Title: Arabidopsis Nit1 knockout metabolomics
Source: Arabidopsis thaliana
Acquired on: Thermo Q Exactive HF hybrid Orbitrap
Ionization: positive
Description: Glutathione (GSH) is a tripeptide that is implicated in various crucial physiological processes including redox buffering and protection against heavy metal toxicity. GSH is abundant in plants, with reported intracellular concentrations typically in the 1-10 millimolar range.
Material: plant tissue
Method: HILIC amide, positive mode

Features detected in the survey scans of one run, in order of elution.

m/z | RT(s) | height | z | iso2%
215.0179 | 512 | 3.4e6 | 1 | 5
375.0987 | 512 | 3.1e6 | 1 | -
118.0652 | 512 | 2.1e6 | 1 | -
279.1191 | 512 | 2.1e6 | - | -
61.0399 | 512 | 1.4e6 | - | -
134.0561 | 512 | 1.3e6 | - | -
207.0977 | 512 | 1.1e6 | - | -
323.1313 | 512 | 1.1e6 | - | -
189.0871 | 512 | 1.1e6 | - | -
130.0454 | 512 | 9.5e5 | - | -
83.0605 | 512 | 5.5e5 | - | -
133.0608 | 513 | 1.1e6 | - | -
328.1253 | 513 | 5.5e5 | - | -
244.1295 | 513 | 1.8e6 | 1 | -
221.1135 | 513 | 6.3e5 | - | -
219.0978 | 514 | 1.7e6 | - | -
346.1251 | 514 | 8.5e5 | - | -
77.0389 | 514 | 5.3e5 | - | -
293.0846 | 515 | 5.0e6 | 1 | -
305.1346 | 515 | 3.5e6 | 1 | -
309.0585 | 515 | 1.8e6 | - | -
222.0975 | 515 | 8.7e5 | - | -
309.1157 | 515 | 7.4e5 | - | -
265.1146 | 516 | 5.3e6 | 1 | -
264.1082 | 516 | 8.0e5 | - | -
204.0870 | 516 | 7.1e5 | - | -
134.0580 | 517 | 2.9e6 | 1 | -
74.0237 | 517 | 2.3e6 | - | -
70.0289 | 517 | 1.4e6 | - | -
98.0238 | 517 | 9.2e5 | - | -
184.0736 | 518 | 4.6e6 | - | -
365.1059 | 518 | 3.5e6 | 1 | -
255.0591 | 518 | 1.1e6 | - | -
271.0330 | 518 | 7.9e5 | - | -
475.1777 | 518 | 6.7e5 | - | -
162.0762 | 518 | 5.4e5 | - | -
88.0758 | 518 | 5.4e6 | - | -
381.0799 | 518 | 1.3e6 | - | -
322.1072 | 518 | 8.5e5 | - | -
177.0249 | 518 | 8.3e5 | - | -
233.1128 | 518 | 8.2e5 | - | -
150.0762 | 518 | 8.1e5 | - | -
360.1402 | 518 | 6.7e5 | - | -
382.1225 | 518 | 5.7e5 | - | -
118.0652 | 518 | 1.9e6 | - | -
280.1144 | 519 | 1.1e6 | - | -
361.1833 | 519 | 6.9e5 | - | -
153.0918 | 519 | 7.9e5 | - | -
133.0685 | 520 | 2.6e6 | - | -
218.1138 | 520 | 1.7e6 | - | -
148.5563 | 520 | 1.2e6 | - | -
87.0634 | 520 | 1.0e6 | - | -
150.0730 | 520 | 7.1e5 | - | -
105.0740 | 520 | 6.4e5 | - | -
124.0395 | 520 | 2.5e6 | - | -
159.0761 | 520 | 1.2e6 | - | -
77.0389 | 520 | 5.6e5 | - | -
149.0577 | 520 | 3.5e6 | - | -
131.0340 | 520 | 2.0e6 | - | -
85.0285 | 520 | 1.3e6 | - | -
145.8835 | 520 | 1.2e6 | - | -
150.2858 | 520 | 1.2e6 | - | -
186.0166 | 520 | 9.6e5 | - | -
214.0778 | 520 | 6.4e5 | - | -
295.1138 | 520 | 5.7e5 | - | -
172.1447 | 521 | 1.9e6 | - | -
192.0245 | 521 | 6.5e5 | - | -
195.0979 | 522 | 2.4e6 | - | -
279.1012 | 522 | 1.8e6 | - | -
98.0602 | 522 | 8.5e5 | - | -
352.1179 | 522 | 6.1e5 | - | -
221.1135 | 522 | 6.0e5 | - | -
116.0707 | 522 | 5.0e6 | - | -
216.0573 | 522 | 9.1e5 | - | -
74.0601 | 522 | 5.9e5 | - | -
177.1002 | 523 | 5.0e6 | 1 | -
373.1810 | 523 | 3.9e6 | 1 | -
115.0867 | 523 | 2.9e6 | - | -
70.0652 | 523 | 2.7e6 | - | -
130.0976 | 523 | 1.0e6 | - | -
173.2827 | 523 | 5.7e5 | - | -
158.0927 | 523 | 1.1e6 | - | -
178.9929 | 523 | 6.3e5 | - | -
86.0602 | 523 | 5.8e5 | - | -
146.1654 | 523 | 4.8e6 | 1 | -
175.1192 | 523 | 4.5e6 | 1 | -
441.1556 | 523 | 2.5e6 | 1 | -
114.0551 | 523 | 2.3e6 | - | -
133.0973 | 523 | 2.2e6 | - | -
224.1132 | 523 | 1.6e6 | - | -
156.0769 | 523 | 1.4e6 | - | -
160.0741 | 523 | 1.3e6 | - | -
148.0795 | 523 | 1.2e6 | - | -
288.2034 | 523 | 1.2e6 | - | -
177.0872 | 523 | 1.1e6 | - | -
156.1134 | 523 | 8.3e5 | - | -
203.0530 | 523 | 7.6e5 | - | -
141.0659 | 523 | 7.2e5 | - | -
176.7473 | 523 | 5.5e5 | - | -
219.0977 | 523 | 5.5e5 | - | -
130.1592 | 524 | 5.9e5 | - | -
92.0370 | 524 | 5.7e5 | - | -
133.0609 | 525 | 4.5e6 | - | -
171.1494 | 525 | 1.6e6 | 1 | -
453.1475 | 525 | 1.2e6 | 1 | -
164.0919 | 525 | 7.5e5 | - | -
391.1593 | 525 | 6.2e5 | - | -
238.0453 | 525 | 2.9e6 | - | -
280.0851 | 525 | 1.0e6 | - | -
254.0193 | 525 | 9.9e5 | - | -
301.1696 | 525 | 9.5e5 | - | -
431.1195 | 525 | 9.4e5 | - | -
315.1013 | 525 | 6.9e5 | - | -
453.1013 | 525 | 5.9e5 | - | -
217.1549 | 526 | 5.0e6 | 1 | -
302.0276 | 526 | 6.3e5 | - | -
77.0389 | 526 | 6.2e5 | - | -
333.1772 | 527 | 9.0e5 | 1 | -
214.0802 | 527 | 8.3e5 | - | -
233.1124 | 527 | 6.2e5 | - | -
309.1296 | 527 | 4.3e6 | 1 | -
84.0445 | 527 | 3.5e6 | - | -
221.1135 | 527 | 2.0e6 | 1 | -
381.0798 | 527 | 1.4e6 | - | -
286.0537 | 527 | 1.4e6 | 1 | -
208.0818 | 527 | 6.3e5 | - | -
321.1296 | 527 | 5.2e6 | 1 | -
365.1059 | 527 | 3.2e6 | 1 | -
74.0965 | 527 | 2.9e6 | - | -
118.0864 | 527 | 2.8e6 | - | -
293.0846 | 527 | 1.4e6 | - | -
172.0718 | 527 | 1.1e6 | - | -
106.0500 | 527 | 9.9e5 | - | -
191.1215 | 527 | 7.1e5 | - | -
490.1774 | 527 | 6.7e5 | 1 | -
292.1693 | 527 | 6.2e5 | - | -
360.1504 | 528 | 2.6e6 | 1 | -
246.0611 | 528 | 1.0e6 | - | -
286.1136 | 528 | 5.4e5 | - | -
72.0809 | 528 | 3.1e6 | - | -
189.1731 | 529 | 8.1e5 | - | -
129.3134 | 529 | 1.5e6 | - | -
132.9823 | 529 | 1.4e6 | - | -
66.0684 | 529 | 1.1e6 | - | -
297.2280 | 530 | 5.2e6 | 1 | 40
524.5214 | 530 | 2.4e6 | - | -
97.0761 | 530 | 2.4e6 | - | -
130.7162 | 530 | 2.0e6 | - | -
359.2283 | 530 | 7.4e5 | - | -
73.0636 | 530 | 5.7e5 | - | -
261.2513 | 530 | 3.6e6 | 1 | -
60.0559 | 530 | 2.7e6 | - | -
153.1113 | 530 | 1.3e6 | - | -
248.2084 | 530 | 1.0e6 | - | -
115.0997 | 530 | 9.4e5 | - | -
482.1079 | 530 | 6.9e5 | - | -
132.9838 | 531 | 1.4e6 | - | -
214.1017 | 531 | 7.9e5 | - | -
187.1443 | 532 | 3.3e6 | 1 | -
290.1351 | 533 | 6.3e5 | - | -
172.0718 | 534 | 1.7e6 | - | -
454.1317 | 534 | 7.0e5 | - | -
118.0864 | 534 | 3.0e6 | - | -
170.0926 | 534 | 1.8e6 | 1 | -
365.1059 | 534 | 1.2e6 | 1 | -
176.1032 | 534 | 7.7e5 | 1 | -
84.0445 | 535 | 2.0e6 | - | -
116.0708 | 535 | 1.7e6 | - | -
367.1216 | 535 | 1.0e6 | 1 | -
348.0708 | 536 | 2.3e6 | 1 | -
482.1081 | 536 | 1.1e6 | 1 | -
310.1135 | 536 | 5.7e5 | - | -
219.1705 | 537 | 2.5e6 | 1 | -
157.1337 | 537 | 1.8e6 | 1 | -
301.1146 | 537 | 8.9e5 | 1 | -
118.0653 | 537 | 1.8e6 | - | -
193.1318 | 537 | 1.1e6 | 2 | -
289.2238 | 537 | 9.4e5 | - | -
156.1497 | 538 | 1.5e6 | 1 | -
337.1246 | 538 | 8.1e5 | 1 | -
260.1973 | 538 | 6.4e5 | - | -
118.0864 | 538 | 3.1e6 | - | -
615.1756 | 538 | 3.0e6 | 1 | 11
74.0965 | 538 | 2.9e6 | 1 | -
77.0211 | 538 | 1.3e6 | - | -
258.1104 | 538 | 1.1e6 | - | -
637.1574 | 538 | 9.6e5 | 1 | 6
77.0225 | 538 | 7.4e5 | - | -
179.0486 | 538 | 6.3e5 | - | -
214.0803 | 539 | 9.2e5 | - | -
77.0390 | 539 | 6.9e5 | - | -
236.6478 | 539 | 5.8e5 | - | -
346.0475 | 540 | 2.6e6 | 1 | 11
102.1279 | 540 | 1.0e6 | - | -
206.1522 | 540 | 2.9e6 | 2 | -
188.1508 | 541 | 1.1e6 | 1 | -
74.0965 | 542 | 2.5e6 | - | -
84.0445 | 542 | 1.8e6 | 1 | -
325.0436 | 542 | 1.1e6 | 1 | -
365.1059 | 542 | 1.1e6 | 1 | -
231.0982 | 542 | 8.9e5 | - | -
156.1133 | 542 | 6.7e5 | - | -
146.0812 | 542 | 6.7e5 | - | -
381.0797 | 542 | 5.4e5 | - | -
309.1295 | 542 | 5.0e6 | 1 | -
258.1453 | 542 | 5.7e5 | - | -
266.0751 | 543 | 4.7e6 | 1 | -
84.0445 | 543 | 1.9e6 | 1 | -
282.0490 | 543 | 1.5e6 | 1 | -
170.1177 | 543 | 6.8e5 | - | -
310.1135 | 543 | 5.8e5 | 1 | -
61.0219 | 543 | 5.8e5 | - | -
191.1215 | 543 | 5.7e5 | 1 | -
245.0902 | 543 | 5.4e5 | - | -
369.2501 | 544 | 3.3e6 | 1 | -
188.1395 | 544 | 1.3e6 | - | -
233.6550 | 544 | 1.1e6 | 2 | -
74.0965 | 544 | 2.6e6 | - | -
296.1610 | 544 | 8.7e5 | - | -
163.0715 | 544 | 5.4e5 | - | -
233.1862 | 545 | 6.3e5 | 1 | -
172.1208 | 546 | 2.1e6 | 2 | -
343.2344 | 546 | 1.4e6 | 1 | -
219.1455 | 546 | 2.2e6 | 1 | -
203.1140 | 547 | 8.1e5 | - | -
77.0390 | 547 | 6.2e5 | - | -
156.0268 | 547 | 3.3e6 | 1 | -
170.0578 | 547 | 2.4e6 | - | -
84.0445 | 547 | 2.2e6 | - | -
304.1507 | 547 | 1.6e6 | 1 | -
261.0588 | 547 | 1.3e6 | 1 | -
177.0871 | 547 | 1.0e6 | - | -
173.1399 | 547 | 1.0e6 | - | -
365.1059 | 547 | 9.9e5 | - | -
119.0532 | 547 | 8.4e5 | - | -
136.0575 | 547 | 7.5e5 | - | -
178.0087 | 547 | 7.3e5 | - | -
366.0972 | 547 | 7.1e5 | - | -
205.0823 | 547 | 7.1e5 | - | -
295.1140 | 547 | 7.1e5 | - | -
219.0478 | 547 | 6.8e5 | - | -
263.0878 | 547 | 5.9e5 | - | -
277.0324 | 547 | 5.6e5 | - | -
252.1080 | 548 | 3.9e6 | 1 | -
270.1009 | 548 | 3.8e6 | 1 | -
74.0237 | 548 | 2.7e6 | 1 | -
118.0652 | 548 | 1.8e6 | - | -
274.0900 | 548 | 1.7e6 | - | -
91.0583 | 548 | 1.2e6 | - | -
276.1193 | 548 | 1.5e6 | - | -
192.3798 | 548 | 5.4e5 | - | -
190.1575 | 549 | 3.8e6 | - | -
316.0524 | 549 | 3.7e6 | 1 | 7
84.0809 | 549 | 1.9e6 | - | -
188.4469 | 549 | 6.5e5 | - | -
180.1596 | 549 | 6.3e5 | - | -
189.8766 | 549 | 6.2e5 | - | -
310.1135 | 549 | 6.2e5 | - | -
310.1332 | 549 | 5.4e5 | - | -
331.1116 | 550 | 1.2e6 | - | -
244.1660 | 550 | 1.1e6 | - | -
274.1877 | 550 | 9.9e5 | 1 | -
205.1551 | 550 | 7.9e5 | - | -
123.5943 | 551 | 2.1e6 | - | -
102.0551 | 551 | 1.4e6 | - | -
219.1456 | 551 | 9.0e5 | - | -
455.1167 | 552 | 2.5e6 | 1 | 8
131.1292 | 552 | 2.4e6 | - | -
550.1986 | 552 | 2.1e6 | 1 | -
434.1873 | 552 | 2.1e6 | 1 | -
118.0653 | 552 | 1.9e6 | - | -
417.1610 | 552 | 6.4e5 | - | -
331.1504 | 552 | 6.3e5 | - | -
276.1194 | 552 | 1.5e6 | 1 | -
184.0280 | 552 | 6.3e5 | - | -
189.1349 | 553 | 3.6e6 | 1 | -
102.0551 | 553 | 2.4e6 | - | -
256.0852 | 553 | 1.6e6 | - | -
317.2187 | 553 | 5.7e5 | - | -
174.0763 | 553 | 2.6e6 | 1 | -
128.0707 | 553 | 6.7e5 | - | -
118.0864 | 554 | 3.4e6 | - | -
74.0966 | 554 | 2.3e6 | - | -
130.0864 | 554 | 1.9e6 | 1 | -
344.1949 | 554 | 1.7e6 | 1 | -
360.0704 | 554 | 7.8e5 | 1 | 38
106.0500 | 554 | 7.1e5 | - | -
102.0549 | 555 | 2.9e6 | - | -
102.1279 | 555 | 9.6e5 | - | -
275.2082 | 555 | 8.9e5 | 1 | -
304.0324 | 555 | 5.6e5 | - | -
353.1240 | 555 | 5.4e5 | - | -
275.1352 | 555 | 3.6e6 | 1 | -
206.0555 | 555 | 2.5e6 | - | -
74.0966 | 555 | 2.4e6 | - | -
124.9999 | 555 | 5.5e5 | - | -
222.0293 | 556 | 7.1e5 | - | -
431.2616 | 556 | 8.6e5 | - | -
257.1975 | 556 | 6.8e5 | - | -
88.0758 | 557 | 5.2e6 | - | -
157.0744 | 557 | 8.9e5 | - | -
358.1853 | 557 | 6.9e5 | - | -
339.1432 | 557 | 6.8e5 | - | -
389.1215 | 557 | 6.5e5 | - | -
144.1021 | 557 | 6.0e5 | - | -
178.0588 | 557 | 1.0e6 | - | -
118.0652 | 557 | 1.8e6 | - | -
189.1708 | 557 | 7.4e5 | - | -
347.1404 | 558 | 2.6e6 | 1 | -
165.0737 | 558 | 1.4e6 | - | -
214.1020 | 558 | 8.9e5 | - | -
74.0238 | 558 | 7.6e5 | - | -
216.0948 | 558 | 5.8e5 | - | -
77.0389 | 559 | 6.5e5 | - | -
84.0445 | 559 | 2.1e6 | - | -
74.0601 | 559 | 1.1e6 | - | -
74.0965 | 560 | 2.4e6 | - | -
343.1239 | 562 | 3.9e6 | 1 | -
476.1615 | 562 | 2.4e6 | 1 | -
388.1817 | 562 | 2.4e6 | 1 | -
381.0797 | 562 | 2.2e6 | 1 | -
548.1721 | 562 | 1.7e6 | 1 | -
707.2223 | 562 | 1.2e6 | 1 | -
184.0651 | 562 | 1.1e6 | - | -
181.0708 | 562 | 8.7e5 | - | -
147.0765 | 562 | 1.5e6 | - | -
184.0659 | 562 | 8.2e5 | - | -
187.1260 | 564 | 6.2e5 | - | -
176.1161 | 565 | 4.1e6 | - | -
349.2310 | 565 | 2.7e6 | - | -
351.2249 | 565 | 8.6e5 | - | -
130.0976 | 565 | 8.0e5 | - | -
158.0925 | 565 | 7.2e5 | - | -
70.0653 | 565 | 5.5e5 | - | -
205.1298 | 565 | 1.0e6 | - | -
197.1012 | 565 | 8.8e5 | - | -
118.0865 | 566 | 3.3e6 | - | -
74.0965 | 566 | 2.6e6 | - | -
118.0863 | 567 | 3.8e6 | 1 | -
184.0838 | 567 | 5.9e5 | - | -
367.1397 | 567 | 5.0e6 | 1 | 3
130.0500 | 567 | 3.7e6 | - | -
527.1586 | 567 | 1.7e6 | 1 | -
522.2033 | 567 | 1.2e6 | 1 | -
61.0399 | 567 | 8.1e5 | - | -
74.0965 | 568 | 2.4e6 | - | -
779.9362 | 569 | 1.3e6 | - | -
779.7692 | 569 | 1.0e6 | 3 | -
780.2706 | 569 | 8.1e5 | - | -
98.0602 | 569 | 7.2e5 | - | -
74.0601 | 569 | 5.4e5 | - | -
84.0809 | 569 | 2.2e6 | 1 | -
115.0867 | 569 | 1.6e6 | - | -
129.1024 | 569 | 9.9e5 | - | -
330.1792 | 569 | 7.7e5 | - | -
169.0946 | 569 | 7.2e5 | - | -
102.0551 | 570 | 2.6e6 | - | -
109.0286 | 570 | 8.6e5 | 1 | -
411.2719 | 571 | 3.7e6 | 1 | -
116.0707 | 571 | 2.8e6 | - | -
77.0390 | 571 | 6.0e5 | - | -
244.0931 | 571 | 3.7e6 | 1 | -
115.0867 | 572 | 3.3e6 | 1 | -
134.0449 | 572 | 1.8e6 | - | -
293.2339 | 572 | 7.5e5 | 1 | -
318.2027 | 572 | 5.4e5 | - | -
70.0653 | 572 | 6.3e5 | - | -
88.0758 | 573 | 5.4e6 | - | -
203.1029 | 573 | 4.0e6 | 1 | -
74.0965 | 573 | 2.3e6 | - | -
301.2238 | 573 | 4.4e6 | 1 | -
216.2073 | 573 | 8.5e5 | 1 | -
214.0803 | 574 | 7.2e5 | - | -
84.0445 | 575 | 1.4e6 | - | -
264.1922 | 575 | 9.3e5 | 1 | -
204.1345 | 575 | 1.3e6 | 1 | -
293.1823 | 576 | 8.9e5 | 1 | -
214.0777 | 576 | 8.1e5 | - | -
259.1477 | 576 | 6.0e5 | - | -
74.0965 | 577 | 2.6e6 | - | -
118.0654 | 577 | 1.8e6 | - | -
218.0721 | 577 | 1.1e6 | 2 | -
260.0534 | 577 | 1.1e6 | 1 | -
276.1670 | 577 | 8.6e5 | - | -
84.0445 | 579 | 1.6e6 | - | -
250.0938 | 579 | 8.2e5 | 1 | -
378.1156 | 579 | 5.6e5 | - | -
99.7841 | 579 | 5.3e5 | - | -
304.1870 | 579 | 1.1e6 | 1 | -
360.1504 | 579 | 6.6e5 | 1 | -
298.0972 | 579 | 5.3e5 | - | -
365.1058 | 579 | 1.0e6 | 1 | -
296.0299 | 579 | 6.1e5 | - | -
262.1036 | 580 | 1.0e6 | - | -
492.1927 | 580 | 6.5e5 | 1 | -
118.0864 | 580 | 3.4e6 | - | -
211.0645 | 581 | 1.1e6 | 2 | -
315.0847 | 581 | 5.4e5 | 2 | -
214.0803 | 582 | 9.3e5 | - | -
302.1173 | 582 | 7.8e5 | 1 | -
